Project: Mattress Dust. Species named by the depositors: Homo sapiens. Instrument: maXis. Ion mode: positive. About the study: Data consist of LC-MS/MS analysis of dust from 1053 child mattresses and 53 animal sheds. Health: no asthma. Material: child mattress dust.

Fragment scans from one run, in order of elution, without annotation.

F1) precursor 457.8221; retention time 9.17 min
# peak_mz|Int.
133.086|210
135.046|284
144.078|247
166.090|301
177.112|292
333.186|206
352.356|999
353.361|241
377.221|367

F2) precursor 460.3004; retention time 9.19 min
# peak_mz|Int.
133.086|75
177.109|70
437.232|67
460.300|999

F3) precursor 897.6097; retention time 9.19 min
# peak_mz|Int.
471.235|41
897.610|999

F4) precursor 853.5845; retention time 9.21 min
# peak_mz|Int.
133.088|15
853.583|999

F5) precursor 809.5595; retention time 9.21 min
# peak_mz|Int.
133.084|8
177.113|9
184.075|8
386.393|13
471.237|7
806.612|10
809.559|999

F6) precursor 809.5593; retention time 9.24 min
# peak_mz|Int.
133.087|7
184.071|7
283.263|6
805.616|5
809.559|999

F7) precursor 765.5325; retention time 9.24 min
# peak_mz|Int.
283.262|10
765.532|999

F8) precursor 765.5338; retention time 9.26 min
# peak_mz|Int.
133.087|5
765.533|999

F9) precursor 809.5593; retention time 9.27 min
# peak_mz|Int.
721.501|15
809.559|999

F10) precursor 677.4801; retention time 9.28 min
# peak_mz|Int.
677.480|999

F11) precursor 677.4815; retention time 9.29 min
# peak_mz|Int.
677.480|999
677.627|7

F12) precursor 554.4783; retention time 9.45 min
# peak_mz|Int.
199.133|885
200.136|152
311.296|999
312.299|240
554.481|327

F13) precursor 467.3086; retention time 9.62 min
# peak_mz|Int.
177.119|63
333.193|74
467.307|999

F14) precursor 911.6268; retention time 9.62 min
# peak_mz|Int.
911.625|999

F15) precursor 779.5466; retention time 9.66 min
# peak_mz|Int.
184.072|73
779.545|999

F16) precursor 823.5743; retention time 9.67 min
# peak_mz|Int.
823.574|999

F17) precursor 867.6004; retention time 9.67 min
# peak_mz|Int.
867.599|999

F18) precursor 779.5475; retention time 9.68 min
# peak_mz|Int.
177.115|18
184.073|28
779.547|999

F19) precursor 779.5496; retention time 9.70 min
# peak_mz|Int.
184.074|42
779.550|999

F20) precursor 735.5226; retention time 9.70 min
# peak_mz|Int.
144.076|24
166.089|29
177.114|25
184.073|22
188.099|24
735.522|999

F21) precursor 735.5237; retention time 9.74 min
# peak_mz|Int.
133.086|7
184.073|7
732.568|6
735.523|999

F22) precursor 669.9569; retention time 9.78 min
# peak_mz|Int.
133.086|999
141.168|335
144.076|422
166.089|465
177.112|732
188.104|351
221.144|338
283.264|789
311.296|506
312.292|262
377.214|306
421.243|301

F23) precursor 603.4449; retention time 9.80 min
# peak_mz|Int.
603.445|999

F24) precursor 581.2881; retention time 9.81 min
# peak_mz|Int.
177.111|41
227.165|191
228.168|35
311.297|276
312.301|34
325.177|42
511.208|51
581.288|999

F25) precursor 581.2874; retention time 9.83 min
# peak_mz|Int.
133.086|47
227.165|106
311.296|127
494.200|42
511.212|55
512.205|50
581.288|999

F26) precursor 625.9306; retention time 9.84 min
# peak_mz|Int.
133.087|999
144.077|369
166.092|223
177.112|706
188.105|266
283.265|697
311.295|349
377.214|407
463.249|205

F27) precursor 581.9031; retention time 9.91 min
# peak_mz|Int.
133.088|999
144.077|642
177.114|893
188.108|460
283.265|480
289.161|384
333.190|466
377.215|380
569.320|427

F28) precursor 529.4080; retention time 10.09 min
# peak_mz|Int.
199.170|42
227.201|50
526.380|58
527.383|50
529.407|999

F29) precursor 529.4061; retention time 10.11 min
# peak_mz|Int.
199.171|120
227.201|41
255.232|75
283.262|50
526.376|39
526.482|48
527.378|49
529.405|999

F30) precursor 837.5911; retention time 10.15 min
# peak_mz|Int.
134.091|30
184.071|14
835.568|14
837.591|999

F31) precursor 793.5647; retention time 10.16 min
# peak_mz|Int.
790.605|12
793.565|999

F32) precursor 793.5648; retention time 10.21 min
# peak_mz|Int.
184.073|20
793.563|999

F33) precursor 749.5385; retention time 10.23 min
# peak_mz|Int.
748.506|12
749.409|36
749.538|999

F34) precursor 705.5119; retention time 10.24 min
# peak_mz|Int.
133.081|8
184.072|8
703.474|10
705.511|999

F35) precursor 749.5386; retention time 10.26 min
# peak_mz|Int.
748.523|45
749.402|104
749.539|999

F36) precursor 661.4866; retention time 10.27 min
# peak_mz|Int.
660.465|6
661.487|999

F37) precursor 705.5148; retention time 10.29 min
# peak_mz|Int.
184.073|16
705.513|999

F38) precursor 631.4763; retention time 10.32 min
# peak_mz|Int.
628.475|52
631.475|999

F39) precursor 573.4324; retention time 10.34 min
# peak_mz|Int.
572.419|17
573.433|999

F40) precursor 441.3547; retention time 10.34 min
# peak_mz|Int.
439.318|133
441.354|999

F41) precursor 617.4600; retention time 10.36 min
# peak_mz|Int.
615.443|12
617.460|999

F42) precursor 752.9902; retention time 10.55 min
# peak_mz|Int.
133.083|50
144.075|82
166.090|71
184.075|50
210.118|62
232.127|61
377.221|54
752.990|999

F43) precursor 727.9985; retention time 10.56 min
# peak_mz|Int.
133.087|619
144.077|733
161.127|277
166.089|437
177.111|999
188.104|791
221.140|294
377.215|227

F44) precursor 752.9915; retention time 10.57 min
# peak_mz|Int.
133.087|133
166.090|74
177.111|75
333.189|75
377.209|65
421.240|67
751.479|50
752.991|999

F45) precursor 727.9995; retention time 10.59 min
# peak_mz|Int.
102.070|272
133.088|999
144.077|878
146.095|267
166.091|601
175.101|256
177.113|934
188.106|786
221.140|413
377.215|343
421.239|308
455.336|247
701.396|251

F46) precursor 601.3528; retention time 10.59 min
# peak_mz|Int.
135.045|86
161.061|87
161.098|110
189.055|999
190.058|141
253.157|40
282.163|44
321.148|361
322.152|65

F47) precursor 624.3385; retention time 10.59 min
# peak_mz|Int.
229.046|74
283.264|60
304.143|65
305.148|48
511.211|568
512.214|289
513.215|85
622.029|61
622.504|90
624.336|999

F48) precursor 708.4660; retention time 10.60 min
# peak_mz|Int.
133.087|108
144.076|41
166.092|31
177.112|34
210.115|21
221.140|35
333.194|21
377.211|30
529.414|22
611.408|24
706.477|24
708.465|999

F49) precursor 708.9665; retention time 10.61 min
# peak_mz|Int.
133.087|59
144.079|55
166.091|43
177.113|25
184.075|37
188.104|24
333.190|25
377.218|42
399.272|22
422.238|24
529.394|31
708.965|999

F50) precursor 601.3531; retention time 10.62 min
# peak_mz|Int.
135.044|335
161.061|77
161.097|176
189.055|999
190.059|134
215.109|534
216.110|88
256.110|342
257.114|76
280.262|70
295.098|473
296.099|68
321.149|255
322.156|65

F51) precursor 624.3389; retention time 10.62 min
# peak_mz|Int.
255.099|49
278.086|52
304.144|62
493.199|107
511.210|909
512.214|254
622.504|273
624.338|999

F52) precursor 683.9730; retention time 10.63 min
# peak_mz|Int.
131.073|334
133.086|789
144.078|999
155.179|224
166.091|785
177.114|816
188.107|521
221.138|253
333.190|287
377.217|494
421.245|251
680.444|247

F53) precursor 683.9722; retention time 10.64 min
# peak_mz|Int.
117.090|184
133.086|952
144.078|788
166.090|791
177.113|999
188.102|304
210.119|439
221.141|241
232.135|190
265.166|191
333.190|272
377.218|425
421.242|339
680.439|340

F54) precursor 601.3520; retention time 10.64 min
# peak_mz|Int.
135.045|519
136.048|50
159.044|58
161.097|201
189.055|147
215.106|999
216.111|208
255.106|45
256.110|721
257.114|132
295.097|530
296.099|193
335.160|52
471.216|67

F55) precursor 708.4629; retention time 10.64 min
# peak_mz|Int.
133.085|44
144.077|38
166.089|45
177.111|58
333.188|44
377.214|30
529.405|43
530.410|34
705.499|37
708.462|999

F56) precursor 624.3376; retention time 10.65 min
# peak_mz|Int.
255.103|71
278.093|70
319.316|56
493.197|93
511.209|613
512.209|166
513.215|76
622.506|78
624.338|999

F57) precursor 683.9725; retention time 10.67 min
# peak_mz|Int.
133.086|999
144.077|940
166.090|932
177.114|848
178.118|339
188.105|422
221.141|296
283.264|371
289.163|265
311.296|255
333.188|361
377.216|581
421.250|396
680.442|298

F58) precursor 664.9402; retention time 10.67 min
# peak_mz|Int.
133.088|67
144.078|37
166.089|38
177.115|38
188.101|22
210.117|28
297.276|29
309.276|21
334.196|19
377.213|28
613.338|24
657.369|18
661.481|18
664.939|999

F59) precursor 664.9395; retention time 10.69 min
# peak_mz|Int.
133.086|45
144.077|56
177.115|47
188.103|29
221.143|23
287.148|19
297.276|26
377.217|26
413.295|20
421.239|22
657.366|21
664.938|999

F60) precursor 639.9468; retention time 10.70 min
# peak_mz|Int.
133.087|999
144.076|502
166.091|383
177.112|712
183.207|177
188.103|285
221.140|258
283.227|275
283.262|295
311.294|302
333.187|182
377.212|290
421.236|366
613.325|183

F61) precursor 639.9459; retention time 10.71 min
# peak_mz|Int.
117.091|299
133.086|999
144.078|724
166.091|550
177.112|872
188.105|434
210.118|325
283.259|238
285.277|238
333.185|363
377.212|420
421.238|299
457.305|253
613.339|268

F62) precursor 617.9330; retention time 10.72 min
# peak_mz|Int.
117.091|97
124.083|110
133.088|351
144.077|290
166.090|217
177.114|344
178.111|96
188.101|181
210.115|110
289.158|110
333.189|113
377.217|188
421.237|137
615.442|999

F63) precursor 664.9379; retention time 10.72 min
# peak_mz|Int.
144.078|94
177.113|64
297.279|59
333.191|62
664.937|999

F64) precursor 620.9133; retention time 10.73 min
# peak_mz|Int.
133.086|31
144.076|79
166.090|53
177.110|74
188.102|39
221.142|46
333.189|33
377.215|28
439.339|32
507.284|30
620.911|999

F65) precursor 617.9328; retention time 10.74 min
# peak_mz|Int.
133.087|730
134.090|218
144.078|647
155.103|210
166.090|516
177.113|999
188.105|224
210.115|187
221.140|225
333.189|160
377.218|480
421.239|243
441.344|181
615.443|654

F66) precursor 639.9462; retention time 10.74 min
# peak_mz|Int.
117.091|223
133.087|999
144.078|588
166.092|434
177.114|822
188.103|411
210.120|354
221.142|255
311.294|236
333.187|430
377.214|297
499.375|299
613.339|238

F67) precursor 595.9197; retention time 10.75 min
# peak_mz|Int.
124.079|177
133.087|999
144.076|253
166.090|323
177.112|688
188.106|343
221.137|202
222.147|174
333.187|192
421.250|262
484.206|246

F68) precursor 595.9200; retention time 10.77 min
# peak_mz|Int.
117.095|202
133.087|999
144.077|674
155.099|256
166.089|393
177.112|860
188.102|492
221.138|483
333.188|200
377.219|473
421.246|260
463.237|198
523.274|230
569.315|228

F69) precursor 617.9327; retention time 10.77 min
# peak_mz|Int.
124.082|205
133.086|999
144.076|450
166.092|765
177.112|887
188.102|255
221.140|239
265.166|262
333.184|390
375.195|204
377.219|365
421.244|200
485.335|198
615.442|609

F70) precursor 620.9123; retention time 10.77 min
# peak_mz|Int.
133.088|54
144.079|35
166.090|53
177.113|40
221.137|30
377.211|32
441.360|89
485.378|105
486.384|36
620.912|999

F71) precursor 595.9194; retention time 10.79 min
# peak_mz|Int.
133.087|999
134.091|279
144.078|641
155.101|236
166.091|330
175.097|200
177.112|709
188.104|482
221.139|255
309.189|253
333.189|361
377.215|343
421.238|354
569.317|662

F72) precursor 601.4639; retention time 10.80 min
# peak_mz|Int.
133.083|40
395.218|35
598.396|587
598.898|675
599.398|437
599.902|113
601.465|999

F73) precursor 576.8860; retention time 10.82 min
# peak_mz|Int.
133.087|53
144.076|64
166.088|25
177.111|36
215.127|24
227.203|25
253.218|40
255.232|54
281.248|35
283.263|69
309.274|24
377.214|24
569.316|27
576.885|999

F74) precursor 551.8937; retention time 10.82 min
# peak_mz|Int.
133.087|572
144.077|675
166.091|247
177.113|595
199.171|414
227.201|815
255.232|999
265.162|175
283.260|701
284.268|197
311.294|657
377.211|260
525.290|174
549.559|184

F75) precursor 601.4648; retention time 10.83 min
# peak_mz|Int.
598.391|189
598.896|201
599.403|172
599.901|71
601.464|999

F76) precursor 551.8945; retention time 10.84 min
# peak_mz|Int.
133.087|999
144.078|386
166.091|488
177.113|757
188.102|219
199.171|337
227.200|263
255.234|835
283.264|384
311.294|403
333.193|205
377.217|407
419.222|222
421.240|250

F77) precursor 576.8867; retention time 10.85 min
# peak_mz|Int.
133.086|46
144.076|59
177.112|69
227.203|52
253.216|131
255.233|39
267.276|38
281.245|77
283.264|100
377.220|35
569.320|55
574.564|59
576.886|999

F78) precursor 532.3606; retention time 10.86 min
# peak_mz|Int.
133.087|108
144.077|48
166.093|49
177.113|86
215.130|31
287.146|34
333.189|29
377.215|45
485.341|23
523.270|25
525.285|62
529.401|43
530.409|27
532.359|999

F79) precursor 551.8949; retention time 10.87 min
# peak_mz|Int.
133.087|999
144.077|896
166.091|397
177.112|797
199.169|389
221.136|357
227.200|745
255.233|640
283.263|429
311.295|578
333.189|429
421.238|328
481.259|290
525.291|261

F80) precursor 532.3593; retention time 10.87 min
# peak_mz|Int.
133.087|73
144.078|38
166.090|38
177.114|27
178.117|22
210.122|24
221.139|27
333.190|27
375.197|28
377.220|45
419.225|21
525.292|53
529.398|30
532.359|999

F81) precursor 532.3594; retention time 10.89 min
# peak_mz|Int.
133.086|54
144.078|59
166.092|30
177.111|28
188.105|33
265.164|23
333.191|25
377.217|28
421.242|23
441.318|24
481.264|27
499.359|17
525.285|58
532.360|999

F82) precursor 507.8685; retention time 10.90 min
# peak_mz|Int.
133.087|999
144.079|569
166.092|262
177.111|588
221.140|253
265.169|256
333.191|302
377.217|343
421.240|305
481.259|545
482.265|260

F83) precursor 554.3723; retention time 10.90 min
# peak_mz|Int.
133.088|127
144.076|118
166.088|90
199.169|124
227.203|290
255.232|314
283.265|145
311.294|124
551.392|149
552.392|194
554.374|999

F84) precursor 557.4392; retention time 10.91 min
# peak_mz|Int.
199.169|30
227.200|32
255.232|69
554.372|38
554.872|54
557.440|999

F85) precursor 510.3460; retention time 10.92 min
# peak_mz|Int.
133.086|62
144.077|76
166.091|41
171.101|29
177.112|68
221.139|41
289.161|26
375.202|25
377.212|56
378.223|31
421.245|34
463.240|27
481.263|43
510.346|999

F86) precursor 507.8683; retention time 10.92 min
# peak_mz|Int.
133.087|943
144.077|830
166.091|724
177.114|999
188.105|311
221.139|344
287.146|255
333.189|508
377.214|400
421.238|593
463.261|240
464.245|275
481.263|474

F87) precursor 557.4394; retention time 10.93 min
# peak_mz|Int.
199.169|31
256.246|39
284.274|28
311.297|39
554.373|38
554.874|28
557.437|999

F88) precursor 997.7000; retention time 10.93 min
# peak_mz|Int.
997.699|999

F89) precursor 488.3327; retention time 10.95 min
# peak_mz|Int.
133.087|71
144.076|56
177.113|82
377.215|44
419.226|29
481.261|56
488.331|999

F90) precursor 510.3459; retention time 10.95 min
# peak_mz|Int.
133.086|90
144.078|65
166.090|48
177.113|55
377.217|92
421.242|42
481.270|73
510.344|999

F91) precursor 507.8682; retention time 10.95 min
# peak_mz|Int.
133.086|999
144.078|775
166.087|813
177.112|868
188.100|966
331.172|655
333.192|600
377.216|819
481.259|660
